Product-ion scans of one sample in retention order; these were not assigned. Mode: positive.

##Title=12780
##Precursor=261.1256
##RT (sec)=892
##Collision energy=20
(261.126, 1000)
(247.209, 180)
(233.067, 180)
(223.845, 180)
(207.882, 920)
(159.942, 640)
(151.978, 180)
(140.068, 180)
(52.901, 180)

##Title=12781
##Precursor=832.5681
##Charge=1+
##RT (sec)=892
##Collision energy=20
(832.560, 863)
(810.585, 379)
(774.571, 274)
(653.588, 250)
(652.586, 1000)
(649.501, 468)
(573.481, 323)
(489.222, 258)
(481.732, 355)
(341.299, 403)
(267.263, 306)
(184.071, 532)
(145.100, 403)
(121.100, 395)

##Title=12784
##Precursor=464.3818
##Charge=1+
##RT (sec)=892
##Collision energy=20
(464.381, 1000)
(433.369, 171)
(430.325, 97)
(421.276, 107)
(405.086, 130)
(387.074, 395)
(367.316, 77)
(366.093, 90)
(346.022, 130)
(335.084, 74)
(269.275, 47)
(265.267, 130)
(227.015, 117)
(161.949, 30)

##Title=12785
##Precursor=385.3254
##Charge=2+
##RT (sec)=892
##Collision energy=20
(283.240, 266)
(264.264, 133)
(250.875, 177)
(245.220, 70)
(236.232, 468)
(184.071, 1000)
(129.986, 228)
(98.982, 468)
(82.064, 437)
(60.042, 392)
(59.778, 57)
(57.070, 260)
(54.546, 57)
(46.487, 57)

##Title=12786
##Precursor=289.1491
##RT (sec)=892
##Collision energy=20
(264.794, 143)
(241.993, 143)
(193.992, 1000)
(186.819, 143)
(147.868, 143)
(103.141, 143)
(51.913, 143)

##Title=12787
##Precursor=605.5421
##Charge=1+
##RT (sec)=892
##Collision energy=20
(605.538, 1000)
(588.939, 219)
(558.001, 202)
(531.494, 360)
(490.357, 211)
(462.330, 211)
(451.307, 105)
(436.007, 158)
(406.236, 254)
(269.089, 167)
(184.886, 368)
(184.069, 316)
(57.069, 754)
(55.052, 132)

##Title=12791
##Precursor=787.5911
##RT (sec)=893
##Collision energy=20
(787.591, 74)
(185.073, 60)
(184.070, 1000)

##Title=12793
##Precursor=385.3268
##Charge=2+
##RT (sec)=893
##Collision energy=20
(387.154, 155)
(368.396, 256)
(368.381, 357)
(368.314, 85)
(265.268, 287)
(264.264, 674)
(184.073, 1000)
(135.115, 279)
(86.095, 411)
(85.099, 364)
(67.054, 271)
(57.069, 388)
(51.447, 70)
(43.493, 70)

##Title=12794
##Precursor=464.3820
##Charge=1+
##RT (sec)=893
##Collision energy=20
(464.382, 1000)
(461.921, 111)
(435.299, 125)
(405.086, 38)
(387.074, 122)
(377.232, 76)
(377.205, 103)
(354.909, 49)
(276.183, 24)
(275.197, 117)
(170.007, 122)
(148.080, 122)
(136.046, 111)
(122.874, 24)

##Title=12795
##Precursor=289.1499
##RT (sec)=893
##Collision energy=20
(260.924, 192)
(241.049, 830)
(236.847, 192)
(201.085, 1000)
(184.198, 192)
(180.125, 192)
(176.005, 362)
(145.098, 511)
(70.014, 192)
(69.030, 234)

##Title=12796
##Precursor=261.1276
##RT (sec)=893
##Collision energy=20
(261.128, 1000)
(253.083, 99)
(200.130, 99)
(156.051, 99)
(122.836, 99)

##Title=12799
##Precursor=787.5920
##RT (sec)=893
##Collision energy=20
(787.589, 94)
(185.073, 104)
(184.070, 1000)
(124.998, 46)

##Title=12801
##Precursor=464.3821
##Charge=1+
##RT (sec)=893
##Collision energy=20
(464.383, 1000)
(447.231, 152)
(433.795, 115)
(387.074, 331)
(367.309, 109)
(365.102, 119)
(275.259, 146)
(275.192, 79)
(270.168, 106)
(243.061, 94)
(239.232, 134)
(184.072, 128)
(111.042, 201)
(96.050, 152)

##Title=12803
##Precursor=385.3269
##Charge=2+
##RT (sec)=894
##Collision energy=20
(428.272, 40)
(264.263, 186)
(262.247, 173)
(184.069, 1000)
(137.056, 77)
(67.053, 87)
(57.070, 124)

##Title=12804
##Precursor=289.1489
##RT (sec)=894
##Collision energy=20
(266.059, 118)
(241.074, 118)
(239.987, 118)
(238.776, 118)
(235.895, 118)
(231.244, 118)
(205.990, 710)
(170.051, 658)
(67.055, 1000)

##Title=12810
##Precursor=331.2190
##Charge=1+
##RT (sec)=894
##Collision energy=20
(331.223, 1000)
(329.135, 139)
(277.872, 667)
(263.262, 125)
(251.907, 819)
(247.956, 125)
(234.290, 125)
(231.034, 125)
(207.042, 125)
(188.198, 125)
(180.886, 125)
(70.052, 125)
(43.053, 583)
(41.909, 125)

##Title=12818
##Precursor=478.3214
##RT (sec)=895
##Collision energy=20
(478.318, 386)
(397.135, 667)
(339.277, 965)
(226.167, 158)
(226.011, 772)
(195.134, 298)
(191.109, 158)
(184.066, 1000)
(171.097, 1000)
(164.918, 807)
(144.074, 158)
(113.916, 158)
(98.980, 614)
(44.049, 597)

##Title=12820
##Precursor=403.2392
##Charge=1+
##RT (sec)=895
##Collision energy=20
(403.241, 1000)
(387.046, 455)
(283.262, 477)
(261.086, 591)
(238.092, 455)
(231.081, 545)
(204.088, 568)
(202.073, 920)
(184.070, 500)
(129.983, 841)
(124.999, 420)
(123.043, 500)
(115.035, 807)
(110.096, 614)

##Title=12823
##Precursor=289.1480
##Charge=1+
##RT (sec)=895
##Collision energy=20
(282.128, 153)
(269.710, 153)
(264.094, 153)
(230.241, 1000)
(179.152, 153)
(163.832, 153)
(161.096, 729)
(105.067, 746)
(102.924, 153)
(99.885, 153)
(92.116, 153)
(81.984, 153)
(71.084, 644)
(62.929, 475)

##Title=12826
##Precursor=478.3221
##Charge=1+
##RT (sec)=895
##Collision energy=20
(420.256, 630)
(419.327, 685)
(367.278, 521)
(339.248, 685)
(321.225, 343)
(311.288, 548)
(294.881, 575)
(262.964, 466)
(229.120, 863)
(184.777, 123)
(166.061, 507)
(155.012, 603)
(97.050, 123)
(44.048, 1000)

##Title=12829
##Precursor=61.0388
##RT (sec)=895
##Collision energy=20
(50.372, 1000)
(45.780, 1000)
(45.735, 1000)
(43.683, 1000)

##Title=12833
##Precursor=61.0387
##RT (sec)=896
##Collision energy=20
(59.041, 1000)
(56.471, 1000)
(46.275, 1000)

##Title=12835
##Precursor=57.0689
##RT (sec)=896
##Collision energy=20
(54.560, 1000)
(43.433, 1000)

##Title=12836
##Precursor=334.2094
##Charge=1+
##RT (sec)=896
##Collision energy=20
(320.996, 167)
(304.361, 167)
(239.753, 167)
(220.992, 167)
(218.871, 759)
(169.043, 167)
(161.040, 778)
(154.166, 167)
(120.086, 685)
(110.109, 167)
(48.051, 167)
(46.994, 1000)

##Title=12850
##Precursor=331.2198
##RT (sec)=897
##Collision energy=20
(331.217, 657)
(247.263, 129)
(194.074, 129)
(186.153, 129)
(183.896, 129)
(179.893, 129)
(157.064, 129)
(124.027, 129)
(99.048, 129)
(96.991, 129)
(85.097, 1000)
(79.072, 129)
(63.009, 129)
(57.069, 743)

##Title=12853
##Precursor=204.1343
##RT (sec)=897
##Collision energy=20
(204.133, 1000)
(189.107, 52)
(188.102, 545)
(133.008, 25)
(130.063, 104)
(95.032, 25)

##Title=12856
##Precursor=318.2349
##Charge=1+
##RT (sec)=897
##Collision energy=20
(318.235, 1000)
(202.758, 18)
(199.082, 77)
(176.067, 116)
(174.052, 18)
(165.177, 18)
(152.910, 18)
(145.841, 18)
(136.869, 18)
(125.014, 18)
(111.024, 67)
(77.014, 49)
(77.003, 69)
(63.009, 18)

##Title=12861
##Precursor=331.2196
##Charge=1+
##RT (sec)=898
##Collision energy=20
(331.223, 345)
(303.257, 155)
(274.931, 155)
(270.239, 707)
(269.284, 155)
(255.180, 155)
(243.087, 155)
(240.269, 1000)
(190.940, 155)
(182.857, 155)
(179.990, 155)
(133.049, 586)
(68.064, 155)

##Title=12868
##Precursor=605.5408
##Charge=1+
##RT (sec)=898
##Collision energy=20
(605.536, 1000)
(558.795, 304)
(546.969, 315)
(387.079, 283)
(292.150, 348)
(236.999, 500)
(196.093, 413)
(172.110, 478)
(158.941, 424)
(141.126, 326)
(95.084, 707)
(89.962, 98)
(71.085, 815)
(49.068, 98)

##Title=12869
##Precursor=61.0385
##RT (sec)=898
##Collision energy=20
(50.449, 1000)
(43.220, 1000)

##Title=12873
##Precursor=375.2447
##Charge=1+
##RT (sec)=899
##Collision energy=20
(375.246, 1000)
(311.291, 34)
(306.270, 15)
(296.124, 60)
(294.104, 53)
(290.146, 53)
(278.286, 31)
(253.197, 29)
(211.035, 77)
(164.080, 13)
(128.105, 44)
(123.117, 68)
(69.907, 13)
(59.972, 13)

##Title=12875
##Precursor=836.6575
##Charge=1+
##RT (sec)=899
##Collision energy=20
(836.653, 237)
(834.639, 207)
(834.580, 202)
(816.118, 263)
(776.578, 545)
(653.599, 354)
(652.591, 783)
(651.576, 283)
(651.527, 212)
(480.226, 207)
(252.901, 283)
(212.153, 212)
(184.071, 1000)
(146.979, 197)

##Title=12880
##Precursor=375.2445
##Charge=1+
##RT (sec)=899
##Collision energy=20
(375.245, 1000)
(297.837, 27)
(297.122, 39)
(296.120, 101)
(191.124, 88)
(179.102, 72)
(175.098, 13)
(123.042, 61)
(112.860, 13)
(109.052, 13)
(68.059, 13)
(58.002, 13)
(55.054, 50)
(49.919, 13)

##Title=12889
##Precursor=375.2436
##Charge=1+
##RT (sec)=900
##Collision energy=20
(375.244, 1000)
(296.122, 199)
(291.256, 14)
(269.021, 14)
(235.072, 63)
(218.068, 49)
(207.889, 14)
(184.073, 68)
(179.881, 14)
(170.988, 14)
(170.159, 14)
(122.958, 14)
(90.014, 15)
(45.033, 62)

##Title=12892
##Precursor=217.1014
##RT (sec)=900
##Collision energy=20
(194.058, 900)
(166.006, 900)
(135.175, 1000)
(119.891, 900)
(115.967, 900)
(78.873, 1000)
(56.956, 900)
(54.962, 900)

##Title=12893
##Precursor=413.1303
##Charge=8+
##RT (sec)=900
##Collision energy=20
(354.094, 211)
(350.075, 167)
(243.207, 167)
(201.166, 206)
(184.069, 177)
(147.967, 148)
(142.938, 1000)
(89.057, 201)
(71.086, 230)
(60.079, 268)
(58.072, 230)
(55.054, 249)
(45.034, 191)
(44.049, 316)

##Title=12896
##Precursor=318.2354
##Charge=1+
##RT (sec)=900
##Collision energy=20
(318.234, 1000)
(315.880, 22)
(218.767, 22)
(217.149, 22)
(197.080, 107)
(140.109, 22)
(130.150, 22)
(98.979, 22)
(64.069, 22)
(45.033, 187)

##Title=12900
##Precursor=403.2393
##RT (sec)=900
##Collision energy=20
(403.239, 1000)
(364.216, 193)
(289.079, 227)
(278.103, 149)
(277.087, 210)
(265.078, 221)
(241.985, 110)
(202.995, 276)
(202.077, 182)
(185.057, 182)
(184.069, 409)
(125.009, 155)
(123.042, 276)
(115.078, 127)

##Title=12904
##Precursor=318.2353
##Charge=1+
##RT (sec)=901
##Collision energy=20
(318.235, 1000)
(290.318, 26)
(279.037, 26)
(263.053, 26)
(252.031, 26)
(225.164, 82)
(167.179, 26)
(164.116, 26)
(151.054, 143)
(148.066, 120)
(117.068, 135)
(79.052, 170)

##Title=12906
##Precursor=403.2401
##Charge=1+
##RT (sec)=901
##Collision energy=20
(403.240, 1000)
(330.315, 200)
(295.090, 581)
(294.087, 352)
(289.080, 352)
(267.278, 333)
(219.076, 362)
(218.072, 200)
(208.047, 324)
(205.061, 419)
(135.041, 476)
(128.060, 314)
(123.045, 448)
(57.069, 486)

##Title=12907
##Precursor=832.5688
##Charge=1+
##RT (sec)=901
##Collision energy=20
(832.567, 700)
(830.666, 354)
(776.559, 315)
(747.541, 269)
(673.483, 362)
(652.596, 485)
(652.577, 323)
(650.580, 377)
(649.503, 785)
(573.477, 377)
(563.424, 315)
(341.298, 269)
(184.069, 1000)
(135.113, 346)

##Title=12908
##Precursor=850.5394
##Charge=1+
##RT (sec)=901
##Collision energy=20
(844.048, 350)
(814.273, 447)
(783.561, 447)
(782.908, 252)
(782.558, 1000)
(781.549, 272)
(723.472, 379)
(710.581, 398)
(600.491, 583)
(599.498, 456)
(577.503, 641)
(502.327, 311)
(146.979, 583)
(55.054, 602)

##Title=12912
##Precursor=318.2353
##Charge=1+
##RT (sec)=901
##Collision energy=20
(318.236, 1000)
(285.278, 21)
(281.200, 21)
(256.004, 21)
(221.918, 85)
(180.064, 66)
(145.875, 21)
(138.088, 139)
(116.957, 21)
(74.888, 21)

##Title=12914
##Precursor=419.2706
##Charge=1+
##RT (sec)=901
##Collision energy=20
(419.268, 1000)
(417.225, 97)
(361.158, 147)
(261.084, 104)
(168.815, 32)
(155.006, 115)
(152.007, 129)
(149.021, 115)
(132.877, 32)
(118.147, 32)
(111.114, 158)
(84.087, 165)
(75.022, 240)
(43.054, 158)

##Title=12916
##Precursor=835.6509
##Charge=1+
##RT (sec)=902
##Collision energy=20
(835.659, 730)
(833.637, 718)
(833.570, 586)
(776.584, 310)
(775.511, 230)
(767.552, 224)
(655.599, 333)
(654.594, 333)
(653.590, 431)
(652.589, 535)
(651.580, 351)
(650.576, 368)
(184.071, 689)
(146.981, 1000)

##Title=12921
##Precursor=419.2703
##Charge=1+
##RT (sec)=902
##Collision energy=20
(419.271, 1000)
(400.355, 90)
(334.164, 93)
(332.275, 106)
(225.279, 28)
(211.951, 28)
(189.023, 28)
(184.068, 106)
(155.010, 125)
(100.972, 28)
(98.981, 146)
(61.924, 28)
(57.930, 28)
(57.070, 159)

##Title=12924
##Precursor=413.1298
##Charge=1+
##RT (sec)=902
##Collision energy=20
(354.189, 74)
(336.152, 194)
(319.193, 97)
(227.125, 277)
(208.103, 74)
(142.936, 1000)
(124.997, 323)
(115.056, 212)
(93.067, 253)
(91.052, 157)
(82.058, 41)
(71.087, 175)
(64.049, 41)
(45.032, 387)

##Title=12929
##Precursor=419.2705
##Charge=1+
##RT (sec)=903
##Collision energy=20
(419.271, 1000)
(387.841, 18)
(333.810, 19)
(255.019, 16)
(252.720, 16)
(235.057, 70)
(228.095, 16)
(226.950, 51)
(192.193, 16)
(185.008, 63)
(184.071, 70)
(182.139, 16)
(82.875, 16)
(57.070, 79)

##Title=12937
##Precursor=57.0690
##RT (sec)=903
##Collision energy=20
(56.785, 1000)
(56.093, 1000)

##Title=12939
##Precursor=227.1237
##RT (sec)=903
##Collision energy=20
(189.077, 87)
(133.078, 87)
(113.074, 87)
(111.091, 87)
(70.052, 87)
(51.999, 87)
(45.032, 1000)

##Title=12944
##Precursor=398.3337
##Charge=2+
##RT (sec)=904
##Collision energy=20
(291.221, 344)
(270.639, 191)
(264.264, 592)
(262.247, 359)
(184.070, 1000)
(177.063, 206)
(166.059, 187)
(124.996, 298)
(80.048, 195)
(57.069, 408)
(56.049, 179)
(55.053, 225)
(45.032, 305)
(41.038, 221)

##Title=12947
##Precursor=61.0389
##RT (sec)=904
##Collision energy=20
(46.042, 1000)

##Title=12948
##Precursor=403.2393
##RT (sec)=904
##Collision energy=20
(403.239, 1000)
(361.041, 157)
(336.117, 152)
(283.261, 208)
(265.084, 315)
(248.976, 51)
(247.070, 236)
(246.818, 51)
(184.070, 185)
(124.996, 298)
(111.954, 51)
(98.985, 51)
(77.981, 51)
(60.079, 152)

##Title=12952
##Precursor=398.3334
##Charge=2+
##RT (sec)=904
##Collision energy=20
(318.101, 229)
(265.274, 235)
(264.262, 283)
(185.072, 283)
(184.071, 1000)
(124.997, 156)
(121.102, 210)
(98.984, 183)
(86.099, 149)
(83.084, 168)
(82.064, 156)
(75.044, 183)
(43.055, 159)
(41.039, 168)

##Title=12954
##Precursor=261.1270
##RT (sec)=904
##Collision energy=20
(261.127, 1000)
(247.886, 65)
(237.740, 65)
(212.244, 65)
(148.075, 209)
(117.846, 65)
(87.946, 65)

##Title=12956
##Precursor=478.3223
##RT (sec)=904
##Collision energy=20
(418.324, 742)
(413.314, 470)
(401.094, 591)
(377.189, 485)
(331.238, 167)
(163.985, 1000)
(124.997, 576)
(71.969, 439)
(65.753, 136)
(58.321, 136)
(55.069, 136)
(53.151, 136)
(51.045, 136)
(43.383, 136)

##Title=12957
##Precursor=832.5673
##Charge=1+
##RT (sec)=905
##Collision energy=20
(832.562, 1000)
(679.313, 363)
(652.591, 832)
(652.516, 664)
(651.526, 469)
(649.561, 319)
(649.499, 416)
(647.487, 398)
(629.544, 354)
(610.583, 327)
(530.351, 363)
(398.273, 487)
(184.071, 478)
(146.977, 602)

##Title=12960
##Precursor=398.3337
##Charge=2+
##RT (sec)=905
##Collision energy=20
(389.278, 312)
(343.182, 312)
(297.274, 333)
(296.283, 333)
(265.270, 339)
(264.265, 502)
(263.249, 259)
(262.251, 730)
(184.069, 1000)
(121.067, 360)
(67.053, 344)
(61.039, 508)
(57.070, 629)
(45.033, 635)

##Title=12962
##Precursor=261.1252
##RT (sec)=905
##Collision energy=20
(261.126, 1000)
(234.944, 57)
(214.849, 51)
(212.984, 51)
(204.137, 411)
(202.843, 51)
(160.862, 51)
(155.958, 263)
(118.045, 194)
(58.005, 51)
(55.990, 51)

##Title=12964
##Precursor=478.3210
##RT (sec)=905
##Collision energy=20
(478.320, 1000)
(418.358, 610)
(418.320, 831)
(417.321, 627)
(409.197, 339)
(403.172, 610)
(398.894, 169)
(370.062, 407)
(369.102, 508)
(184.070, 712)
(164.915, 237)
(57.073, 831)
(44.048, 661)
(40.704, 153)

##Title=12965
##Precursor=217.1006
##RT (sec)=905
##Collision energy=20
(161.345, 1000)
(78.727, 1000)
(52.035, 1000)
(50.989, 1000)
(47.349, 1000)
(45.574, 1000)
(45.098, 1000)

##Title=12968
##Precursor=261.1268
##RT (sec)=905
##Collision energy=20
(261.128, 1000)
(220.089, 58)
(204.137, 218)
(188.104, 346)
(137.889, 58)
(114.910, 58)
(43.017, 205)

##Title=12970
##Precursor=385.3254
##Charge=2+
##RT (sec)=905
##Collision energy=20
(387.241, 269)
(368.380, 300)
(325.268, 292)
(264.266, 885)
(260.203, 423)
(255.038, 308)
(185.074, 246)
(184.069, 808)
(69.069, 423)
(60.080, 415)
(57.068, 461)
(55.053, 1000)
(44.050, 346)
(43.054, 254)

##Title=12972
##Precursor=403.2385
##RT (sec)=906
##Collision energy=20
(403.240, 1000)
(334.842, 192)
(283.259, 141)
(267.937, 158)
(233.136, 167)
(203.942, 38)
(203.082, 137)
(200.981, 43)
(197.056, 231)
(190.070, 81)
(184.070, 171)
(124.997, 239)
(43.052, 205)
(40.970, 38)

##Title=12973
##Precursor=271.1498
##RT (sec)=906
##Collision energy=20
(139.337, 170)
(131.083, 755)
(125.315, 170)
(98.835, 170)
(98.773, 170)
(97.761, 283)
(87.584, 170)
(78.738, 170)
(75.012, 170)
(49.945, 453)
(46.365, 170)
(46.165, 170)
(45.032, 434)
(43.018, 1000)

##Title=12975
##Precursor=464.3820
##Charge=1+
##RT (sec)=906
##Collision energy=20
(464.384, 1000)
(425.085, 42)
(418.828, 54)
(406.266, 57)
(405.273, 67)
(387.074, 42)
(387.058, 62)
(377.184, 42)
(350.167, 57)
(316.163, 55)
(273.109, 64)
(239.075, 49)
(123.043, 59)
(113.061, 77)

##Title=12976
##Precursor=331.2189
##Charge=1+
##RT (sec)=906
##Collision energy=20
(331.223, 1000)
(312.876, 51)
(220.173, 51)
(200.852, 90)
(187.873, 51)
(184.126, 146)
(161.088, 214)
(121.849, 51)
(85.894, 51)
(57.072, 354)

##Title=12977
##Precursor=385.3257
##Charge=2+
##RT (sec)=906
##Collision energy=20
(365.875, 100)
(264.263, 700)
(262.255, 291)
(194.185, 282)
(184.070, 1000)
(172.114, 327)
(166.059, 300)
(164.981, 336)
(69.069, 646)
(64.242, 82)
(60.044, 563)
(56.525, 82)
(56.049, 536)
(43.228, 82)

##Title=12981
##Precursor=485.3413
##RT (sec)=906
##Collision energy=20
(428.205, 394)
(424.384, 585)
(410.303, 521)
(339.179, 596)
(291.228, 394)
(174.058, 532)
(162.945, 660)
(154.902, 426)
(148.084, 585)
(133.084, 670)
(121.063, 787)
(45.042, 617)
(45.032, 1000)
(40.961, 500)

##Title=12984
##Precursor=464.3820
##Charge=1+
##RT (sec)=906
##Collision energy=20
(464.382, 1000)
(438.771, 37)
(427.803, 60)
(424.797, 28)
(423.011, 36)
(389.260, 50)
(367.102, 73)
(302.166, 62)
(279.232, 91)
(245.039, 67)
(231.069, 31)
(185.055, 75)
(67.992, 15)
(42.917, 15)

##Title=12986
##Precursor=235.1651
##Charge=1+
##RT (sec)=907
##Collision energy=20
(235.165, 1000)
(201.900, 47)
(196.047, 47)
(58.072, 58)
(57.069, 995)

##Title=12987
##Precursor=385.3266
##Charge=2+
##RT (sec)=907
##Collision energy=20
(387.289, 225)
(377.071, 608)
(368.417, 284)
(264.263, 216)
(187.083, 343)
(184.071, 1000)
(155.822, 441)
(145.067, 353)
(135.001, 520)
(124.998, 539)
(60.044, 500)
(57.069, 451)
(45.032, 373)
(41.038, 824)

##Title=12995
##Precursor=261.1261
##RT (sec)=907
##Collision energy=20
(261.130, 1000)
(253.916, 143)
(236.204, 143)
(228.083, 143)
(225.095, 143)
(204.136, 603)
(185.089, 143)
(84.883, 143)
(59.893, 143)
(53.010, 143)

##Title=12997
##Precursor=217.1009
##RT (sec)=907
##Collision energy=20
(200.059, 1000)
(147.119, 1000)
(130.883, 1000)
(93.017, 1000)
(46.974, 1000)
(41.915, 1000)

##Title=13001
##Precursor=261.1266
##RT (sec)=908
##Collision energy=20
(261.129, 1000)
(241.997, 49)
(227.178, 196)
(204.134, 228)
(199.207, 49)
(196.946, 49)
(196.155, 49)
(188.104, 272)
(182.972, 49)
(175.090, 386)
(127.961, 49)

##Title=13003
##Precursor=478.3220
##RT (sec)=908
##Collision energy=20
(478.320, 368)
(419.254, 719)
(352.040, 316)
(309.289, 789)
(192.500, 333)
(116.655, 158)
(97.647, 158)
(89.382, 158)
(71.083, 772)
(71.072, 1000)
(61.037, 421)
(51.203, 158)
(48.089, 158)
(44.049, 772)

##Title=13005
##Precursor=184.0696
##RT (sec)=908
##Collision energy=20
(179.224, 1000)
(167.045, 1000)
(145.155, 1000)
(103.067, 1000)
(68.954, 1000)

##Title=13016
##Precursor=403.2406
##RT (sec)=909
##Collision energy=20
(403.238, 1000)
(299.791, 83)
(295.091, 324)
(264.267, 157)
(256.064, 500)
(234.063, 213)
(203.978, 83)
(180.231, 83)
(165.065, 352)
(124.998, 222)
(122.972, 352)
(122.902, 83)
(100.943, 83)
(61.037, 343)

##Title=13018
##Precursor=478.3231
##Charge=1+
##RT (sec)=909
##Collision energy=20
(413.130, 1000)
(409.327, 220)
(368.845, 220)
(367.240, 927)
(336.181, 293)
(311.377, 220)
(310.097, 220)
(294.130, 634)
(260.249, 220)
(234.275, 220)
(163.013, 927)
(155.931, 220)
(107.145, 220)
(105.875, 220)

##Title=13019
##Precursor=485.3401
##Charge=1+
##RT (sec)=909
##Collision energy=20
(469.076, 392)
(432.218, 583)
(376.058, 380)
(329.117, 418)
(291.233, 595)
(283.169, 481)
(209.118, 342)
(177.111, 532)
(165.088, 646)
(133.085, 468)
(122.068, 494)
(61.038, 848)
(45.033, 1000)
(42.010, 392)

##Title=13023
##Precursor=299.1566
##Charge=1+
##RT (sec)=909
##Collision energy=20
(299.158, 1000)
(209.856, 22)
(158.194, 22)
(137.930, 22)
(126.971, 22)
(98.959, 77)
(96.964, 22)
(96.085, 140)
(71.087, 128)
(65.906, 22)

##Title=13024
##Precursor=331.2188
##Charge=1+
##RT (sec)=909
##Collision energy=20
(331.216, 1000)
(205.174, 35)
(198.905, 35)
(194.153, 264)
(152.164, 35)
(116.065, 35)
(107.880, 35)
(88.044, 35)
(79.096, 35)
(72.900, 35)
(72.088, 240)
(62.969, 35)
(61.038, 194)
(57.069, 147)

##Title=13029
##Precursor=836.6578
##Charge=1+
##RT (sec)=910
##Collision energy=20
(836.654, 418)
(834.590, 250)
(783.058, 203)
(782.562, 241)
(777.578, 203)
(776.573, 241)
(655.607, 306)
(653.597, 396)
(652.593, 1000)
(651.523, 259)
(576.499, 177)
(293.018, 172)
(184.069, 759)
(146.979, 509)

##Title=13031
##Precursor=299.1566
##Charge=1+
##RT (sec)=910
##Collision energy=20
(299.159, 1000)
(286.261, 71)
(250.223, 14)
(243.761, 14)
(194.882, 14)
(163.951, 14)
(155.157, 14)
(145.815, 14)
(105.068, 77)
(81.936, 14)
(61.927, 45)
(57.068, 111)

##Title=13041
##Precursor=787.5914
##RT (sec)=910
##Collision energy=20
(787.589, 75)
(785.641, 42)
(185.074, 49)
(184.070, 1000)

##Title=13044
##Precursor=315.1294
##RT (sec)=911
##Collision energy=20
(315.132, 651)
(272.169, 556)
(231.079, 778)
(185.885, 587)
(145.062, 952)
(109.023, 143)
(87.787, 143)
(71.547, 143)
(70.064, 1000)
(69.247, 143)
(67.893, 143)
(64.041, 143)
(57.763, 143)
(40.961, 444)

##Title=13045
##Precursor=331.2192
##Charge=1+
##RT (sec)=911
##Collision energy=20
(331.219, 1000)
(297.176, 382)
(281.115, 132)
(255.099, 456)
(240.267, 471)
(234.145, 662)
(206.807, 132)
(166.894, 147)
(130.879, 147)
(92.899, 132)
(87.941, 132)
(59.048, 691)

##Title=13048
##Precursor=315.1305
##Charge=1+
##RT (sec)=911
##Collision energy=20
(315.132, 385)
(292.047, 325)
(285.034, 108)
(265.122, 108)
(263.744, 108)
(227.005, 108)
(123.967, 108)
(88.075, 1000)
(51.938, 361)
(40.961, 434)

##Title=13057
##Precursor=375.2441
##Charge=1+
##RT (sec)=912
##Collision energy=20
(375.245, 1000)
(316.302, 63)
(303.088, 72)
(299.326, 24)
(296.123, 185)
(289.141, 58)
(211.034, 63)
(171.214, 13)
(135.080, 46)
(120.912, 15)
(99.079, 42)
(94.894, 13)
(56.019, 60)
(43.926, 13)

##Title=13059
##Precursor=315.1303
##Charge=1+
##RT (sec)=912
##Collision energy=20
(279.011, 130)
(255.984, 130)
(255.092, 551)
(252.096, 710)
(220.189, 130)
(211.238, 130)
(174.070, 130)
(125.113, 826)
(113.020, 130)
(85.027, 580)
(83.066, 130)
(82.041, 130)
(57.070, 1000)
(40.960, 246)

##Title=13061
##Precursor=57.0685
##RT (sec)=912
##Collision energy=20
(50.164, 1000)
(44.946, 1000)

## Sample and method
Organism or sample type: Homo sapiens
Mass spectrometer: Bruker TIMS tof MS
Sample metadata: material: urine; extract: untreated raw urine; sample source: Urine; factor: Metabolite peak Area
Data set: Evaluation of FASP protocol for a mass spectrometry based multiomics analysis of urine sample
